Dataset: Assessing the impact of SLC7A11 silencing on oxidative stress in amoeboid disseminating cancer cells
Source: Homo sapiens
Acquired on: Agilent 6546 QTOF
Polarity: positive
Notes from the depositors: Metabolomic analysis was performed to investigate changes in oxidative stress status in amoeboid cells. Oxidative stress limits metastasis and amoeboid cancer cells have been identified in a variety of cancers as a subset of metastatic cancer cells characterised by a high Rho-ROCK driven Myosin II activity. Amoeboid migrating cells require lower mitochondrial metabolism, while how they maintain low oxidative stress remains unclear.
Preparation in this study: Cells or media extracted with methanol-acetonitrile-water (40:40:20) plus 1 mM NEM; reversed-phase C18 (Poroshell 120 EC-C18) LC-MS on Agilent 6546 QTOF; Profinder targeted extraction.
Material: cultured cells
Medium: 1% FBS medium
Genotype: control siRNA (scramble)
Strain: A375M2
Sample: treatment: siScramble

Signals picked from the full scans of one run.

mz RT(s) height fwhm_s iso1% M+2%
1039.824 750 8.2e3 7 148 -
1485.174 750 8.1e3 21 - -
933.212 750 7.8e3 10 - -
1046.120 750 7.7e3 14 81 -
1321.651 750 7.2e3 14 83 -
1283.295 750 7.0e3 22 - -
947.667 750 7.0e3 16 - -
1043.725 750 6.7e3 15 156 -
852.617 750 6.6e3 14 - -
1485.909 750 6.2e3 13 - -
1046.234 750 5.9e3 7 - -
1165.019 750 5.6e3 8 - -
1142.693 750 5.6e3 14 108 -
1155.479 751 1.7e4 11 - -
1155.599 751 1.5e4 15 - -
1138.813 751 1.5e4 13 - -
1040.032 751 1.4e4 14 - -
1278.544 751 1.3e4 13 - -
1485.324 751 1.1e4 11 - -
1160.139 751 1.1e4 15 - -
1138.823 751 1.0e4 13 - -
1023.030 751 9.7e3 10 - -
1160.472 751 9.7e3 16 - -
1283.046 751 8.3e3 12 105 -
1135.484 751 8.3e3 19 - -
1136.076 751 8.0e3 8 - -
852.367 751 7.5e3 14 - -
1302.281 751 7.5e3 8 117 -
1160.702 751 7.3e3 8 - -
1162.246 751 6.1e3 20 115 -
1136.193 751 6.0e3 17 - -
1024.433 752 1.6e4 15 - -
1155.369 752 1.6e4 11 - -
1026.331 752 1.2e4 17 - -
1277.826 752 1.1e4 13 - -
1023.041 752 1.0e4 21 - -
931.391 752 9.9e3 16 - -
1283.170 752 9.3e3 16 - -
1485.610 752 8.9e3 17 - -
1460.644 752 8.8e3 8 - -
1160.253 752 8.2e3 11 - -
1280.284 752 8.1e3 13 - -
933.757 752 7.8e3 6 - -
1280.162 752 7.6e3 10 121 -
1155.830 752 7.5e3 10 - -
1026.936 752 7.3e3 29 - -
1326.643 752 6.8e3 5 - -
1285.785 752 6.8e3 8 - -
933.029 752 6.4e3 11 - -
1463.477 752 6.3e3 11 - -
1175.035 752 6.2e3 9 - -
1175.366 752 6.1e3 6 - -
1039.834 753 9.0e3 12 - -
1159.479 753 8.2e3 22 - -
1042.029 753 6.7e3 8 - -
1277.966 753 5.6e3 11 - -
1155.252 754 1.4e4 13 - -
1460.210 754 8.5e3 11 - -
1160.036 754 7.6e3 15 - -
1302.410 754 7.6e3 18 - -
1024.336 754 7.6e3 11 - -
1035.041 754 7.1e3 19 - -
1179.468 754 6.3e3 12 - -
1159.589 755 8.4e3 12 - -
1304.282 755 5.6e3 8 - -
1024.946 756 8.9e3 8 - -
196.915 756 7.7e3 11 - -
1282.920 756 6.9e3 8 - -
1293.796 756 6.7e3 9 - -
1040.423 756 6.6e3 10 - -
1164.906 756 5.8e3 11 - -
929.668 757 1.8e4 6 - -
1278.197 757 9.4e3 16 - -
1040.236 757 7.4e3 8 - -
1149.816 757 6.0e3 17 104 -
1282.644 757 5.9e3 7 - -
1305.409 757 5.2e3 10 - -
1299.796 758 1.0e4 13 - -
1299.924 758 9.9e3 14 - -
1026.842 758 5.6e3 6 - -
1138.259 759 8.7e3 11 - -
1035.238 759 6.7e3 9 - -
1282.546 759 6.6e3 10 - -
1293.542 759 6.2e3 27 - -
1140.147 760 7.7e3 20 - -
1280.424 760 6.9e3 15 - -
1293.420 760 6.9e3 25 - -
1293.293 760 6.5e3 10 - -
1150.037 760 5.8e3 23 - -
1280.556 760 5.7e3 11 122 -
273.165 761 9.2e3 6 - -
1022.950 761 6.6e3 7 - -
1155.823 761 5.4e3 13 - -
632.782 761 5.3e3 19 - -
1034.943 762 6.5e3 18 - -
1034.840 762 6.2e3 17 - -
1024.443 762 5.8e3 11 - -
1022.645 763 1.3e4 15 - -
1138.385 763 9.0e3 15 - -
1138.593 763 7.0e3 25 - -
1140.931 763 6.3e3 13 - -
1460.192 764 6.6e3 20 - -
1175.260 764 5.2e3 7 - -
929.679 765 9.3e3 11 - -
1188.864 765 8.1e3 7 - -
1191.056 765 7.4e3 7 - -
1078.970 765 7.0e3 6 - -
1035.136 765 7.0e3 16 - -
1155.487 765 6.4e3 7 - -
1186.763 765 6.4e3 4 - -
1190.756 765 6.3e3 7 - -
1078.786 765 6.1e3 5 - -
1188.656 765 6.1e3 6 125 -
1188.562 765 6.0e3 9 - -
1184.360 765 5.6e3 7 - -
325.113 766 1.2e4 11 - -
1191.359 766 7.0e3 6 - -
1195.461 766 6.8e3 7 - -
1188.670 766 6.8e3 7 - -
1188.464 766 6.7e3 10 88 -
1190.960 766 6.7e3 5 - -
1277.677 766 6.7e3 45 - -
1080.602 766 6.5e3 7 - -
1277.426 766 6.5e3 22 - -
1186.561 766 6.4e3 12 - -
1138.356 766 6.2e3 7 - -
1080.881 766 5.8e3 4 - -
1186.474 766 5.6e3 6 - -
1193.153 766 5.4e3 8 - -
1212.960 766 5.4e3 4 - -
1135.472 766 5.3e3 10 - -
519.272 766 5.2e3 4 - -
1188.762 767 8.1e3 8 - -
1158.260 767 5.6e3 9 - -
1083.051 767 5.6e3 4 - -
1192.452 767 5.3e3 7 - -
1149.824 767 5.2e3 19 123 -
1138.708 768 6.9e3 20 - -
351.095 769 2.2e4 6 - -
1277.923 769 1.3e4 8 - -
328.160 771 2.2e4 6 - -
306.178 771 1.6e4 6 - -
257.123 771 1.5e4 5 - -
1278.177 771 8.0e3 20 - -
1277.527 771 6.7e3 21 - -
1293.427 771 5.4e3 5 - -
280.134 772 1.0e4 4 - -
318.139 772 8.5e3 4 - -
396.893 772 5.3e3 32 - -
296.158 773 1.3e4 6 - -
283.113 773 7.9e3 11 - -
126.054 773 6.4e3 85 - -
1136.486 774 6.9e3 21 - -
1022.744 774 6.6e3 19 - -
1293.296 774 5.2e3 20 - -
1222.316 775 1.0e4 6 - -
1140.692 775 5.5e3 8 - -
1222.333 776 1.4e4 7 - -
1222.608 776 7.5e3 5 - -
1069.662 776 7.4e3 5 - -
1425.721 776 6.6e3 4 - -
369.308 776 6.5e3 4 - -
1222.470 777 1.1e4 8 - -
1222.043 777 1.1e4 8 35 -
1222.486 777 9.9e3 7 - -
1222.186 777 9.6e3 8 - -
1069.791 777 7.5e3 7 - -
1069.534 777 7.4e3 7 68 -
1221.908 777 7.4e3 9 53 -
1426.046 777 5.7e3 5 - -
1069.409 777 5.5e3 5 124 -
588.825 777 5.2e3 7 - -
285.324 778 8.0e3 8 - -
196.915 778 7.9e3 50 - -
1222.756 778 7.2e3 8 - -
1222.619 778 6.6e3 8 - -
1022.439 778 5.6e3 27 67 -
1136.157 781 9.0e3 23 - -
252.155 781 7.6e3 4 - -
1155.596 781 5.5e3 7 - -
295.148 781 5.3e3 11 - -
1136.269 783 7.2e3 31 - -
733.313 783 5.5e3 4 - -
1136.053 784 5.4e3 20 - -
174.057 785 6.9e3 6 - -
588.821 785 6.5e3 95 - -
403.228 785 5.6e3 4 - -
287.303 786 2.0e4 7 21 -
356.361 786 1.3e4 7 - -
523.176 786 6.4e3 7 - -
1022.550 786 6.3e3 26 - -
147.079 788 1.7e4 5 - -
450.807 788 7.7e3 165 - -
286.272 789 5.7e3 5 - -
929.670 789 5.4e3 6 - -
376.890 790 6.8e3 82 - -
447.253 791 5.9e3 6 - -
1135.945 791 5.3e3 17 - -
610.802 792 6.5e3 142 - -
346.255 793 1.4e4 5 - -
117.930 793 9.5e3 79 - -
473.215 793 6.6e3 4 - -
1280.545 793 5.9e3 15 - -
1022.334 793 5.4e3 12 - -
396.890 793 5.3e3 15 - -
922.010 793 5.2e3 16 - -
313.196 794 1.2e4 5 - -
389.248 795 2.0e4 15 - -
353.350 797 5.8e3 19 - -
386.372 799 1.7e4 7 30 -
301.113 799 1.2e4 6 - -
190.085 799 5.4e3 4 - -
1022.342 799 5.2e3 10 - -
1022.640 800 6.0e3 17 - -
387.150 800 5.3e3 4 - -
372.150 801 9.6e3 10 - -
331.213 802 6.9e3 5 - -
1135.926 802 6.4e3 26 - -
136.930 802 5.7e3 113 - -
1135.828 802 5.2e3 12 - -
246.241 803 7.9e3 5 - -
524.243 803 5.9e3 6 - -
401.211 804 5.8e3 27 - -
353.313 805 1.6e4 6 - -
353.347 805 5.4e3 35 - -
338.155 806 1.4e4 6 - -
221.188 806 9.3e3 10 - -
462.838 807 5.6e3 38 - -
359.355 808 9.9e3 4 - -
632.784 808 5.5e3 84 - -
272.104 808 5.3e3 5 - -
240.267 809 2.2e4 6 - -
226.251 809 2.1e4 6 - -
309.285 809 8.2e3 5 - -
975.032 809 6.9e3 6 61 -
227.255 809 5.6e3 6 - -
290.115 810 8.7e3 5 - -
339.334 810 8.2e3 9 - -
379.326 811 1.1e4 9 26 -
340.318 811 9.9e3 9 - -
1007.307 811 9.7e3 9 - -
190.085 812 1.6e4 5 - -
296.292 812 9.5e3 8 - -
806.044 812 6.2e3 14 - -
306.179 813 2.6e4 5 22 -
633.332 813 1.7e4 5 - -
344.134 813 1.5e4 5 - -
214.926 813 1.2e4 8 - -
315.175 813 1.0e4 11 - -
235.142 813 5.4e3 5 - -
1007.057 814 5.6e3 17 115 -
524.242 815 6.1e3 4 - -
389.092 816 5.8e3 6 - -
160.041 817 1.1e4 6 - -
176.069 817 7.5e3 5 - -
301.319 818 2.1e4 7 24 -
396.891 818 5.4e3 38 - -
1022.545 819 5.5e3 14 - -
485.166 820 1.0e4 5 - -
375.168 820 8.5e3 5 - -
418.875 821 6.5e3 132 - -
343.330 821 6.2e3 4 - -
440.858 821 5.9e3 158 - -
398.129 824 1.1e4 6 - -
478.805 824 6.1e3 43 - -
285.324 826 1.2e4 7 - -
311.267 826 7.1e3 5 - -
483.424 826 5.2e3 9 - -
461.268 828 8.2e3 16 - -
503.280 829 5.3e3 6 - -
304.885 830 8.9e3 213 - -
196.916 830 7.1e3 9 - -
254.113 830 5.9e3 4 - -
226.178 833 7.1e3 4 - -
239.965 836 7.4e3 159 - -
1208.456 838 5.5e3 9 - -
1208.721 838 5.3e3 8 - -
424.108 839 1.4e4 5 - -
1208.737 839 1.1e4 7 - -
1208.875 839 8.3e3 7 - -
1208.442 839 7.7e3 11 - -
1208.591 840 9.4e3 9 - -
1209.021 840 7.4e3 7 - -
471.180 840 6.7e3 5 - -
341.154 841 7.9e3 13 - -
1209.035 841 5.6e3 7 - -
252.863 841 5.2e3 131 - -
420.208 843 1.2e4 6 - -
304.298 843 1.0e4 13 - -
186.220 845 1.3e4 5 - -
218.888 845 8.5e3 219 - -
196.916 847 7.7e3 36 - -
263.123 848 1.5e4 6 - -
258.880 849 9.9e3 234 - -
126.935 850 6.0e3 122 - -
355.329 851 6.4e3 6 - -
447.290 853 2.6e4 15 32 -
295.149 853 6.1e3 8 - -
318.277 854 5.6e3 9 - -
282.891 856 7.4e3 147 - -
289.139 857 7.3e3 7 - -
478.806 857 5.7e3 73 - -
490.295 858 7.5e3 12 37 -
235.204 858 5.4e3 14 - -
424.108 861 2.0e4 5 19 -
514.298 862 1.6e4 5 - -
402.127 862 5.6e3 5 - -
267.118 863 6.1e3 6 - -
589.450 864 1.5e4 6 50 -
360.272 865 1.6e4 4 26 -
355.330 867 1.3e4 6 - -
300.081 867 7.2e3 6 - -
467.393 868 1.0e4 5 38 -
270.277 869 5.9e3 6 - -
235.129 869 5.2e3 16 - -
163.107 870 6.0e3 6 - -
626.240 871 6.9e3 7 - -
449.095 871 5.8e3 5 - -
649.225 872 1.1e4 7 - -
214.926 872 1.1e4 14 - -
608.228 872 9.3e3 7 34 -
336.176 873 1.2e4 6 - -
281.097 875 8.3e3 6 - -
337.196 876 1.1e4 6 - -
226.251 877 1.1e4 6 - -
155.081 877 7.4e3 4 - -
183.112 878 7.0e3 4 - -
318.298 878 6.7e3 4 - -
299.108 878 5.8e3 6 - -
523.176 879 1.2e4 6 31 -
491.128 881 6.7e3 5 - -
213.145 882 1.2e4 7 - -
202.923 882 1.0e4 303 - -
373.217 882 9.4e3 13 32 -
518.318 883 2.4e4 54 - -
212.117 884 1.1e4 6 - -
329.351 884 5.8e3 11 - -
456.824 885 8.7e3 252 - -
119.085 886 1.7e4 5 - -
191.105 887 1.4e4 5 - -
142.158 887 6.0e3 4 - -
172.169 888 6.8e3 5 - -
196.916 888 6.1e3 33 - -
214.926 890 9.4e3 6 - -
519.320 891 8.9e3 47 35 -
267.646 891 5.2e3 25 - -
355.330 892 1.2e4 6 - -
339.335 892 8.1e3 42 - -
271.273 893 1.2e4 7 24 -
206.189 893 6.2e3 7 - -
271.272 894 1.2e4 9 24 -
279.154 895 1.1e4 7 - -
296.329 895 6.6e3 7 - -
453.208 896 1.2e4 6 29 -
285.288 896 1.1e4 7 - -
301.283 897 1.6e4 6 - -
240.231 897 1.4e4 6 - -
377.348 897 1.3e4 7 31 -
288.288 898 1.0e4 11 - -
567.275 898 9.6e3 5 37 -
320.329 898 8.9e3 8 - -
340.280 900 1.8e4 6 33 -
295.067 900 1.5e4 6 14 -
230.246 900 1.2e4 6 - -
240.134 901 1.2e4 6 - -
320.850 901 6.6e3 150 - -
539.150 902 1.0e4 5 - -
218.153 902 9.7e3 5 - -
431.196 902 5.8e3 5 - -
255.112 903 6.8e3 9 - -
415.405 903 5.4e3 19 - -
362.325 904 1.7e4 6 34 -
384.306 904 1.1e4 9 34 -
261.108 905 5.2e3 9 - -
186.220 906 1.2e4 6 - -
214.927 906 8.4e3 29 - -
268.298 906 7.5e3 7 - -
266.283 906 6.9e3 7 - -
252.267 906 6.5e3 9 - -
391.126 906 5.3e3 6 - -
283.309 906 5.2e3 7 - -
269.294 907 5.8e3 9 - -
326.315 908 7.4e3 5 - -
323.144 908 6.6e3 15 - -
331.247 909 2.3e4 5 28 -
397.340 909 2.1e4 7 31 -
548.337 909 8.1e3 11 36 -
343.293 910 1.8e4 6 30 -
288.288 910 1.4e4 5 21 -
240.230 910 1.4e4 6 25 -
365.275 910 1.0e4 5 - -
353.155 910 6.0e3 7 - -
382.340 910 5.4e3 5 - -
519.145 911 8.2e3 6 - -
522.352 911 5.3e3 31 - -
244.262 914 6.3e3 9 - -
323.304 915 8.9e3 5 - -
341.314 915 8.5e3 4 - -
523.176 915 5.5e3 6 - -
246.127 916 6.6e3 5 - -
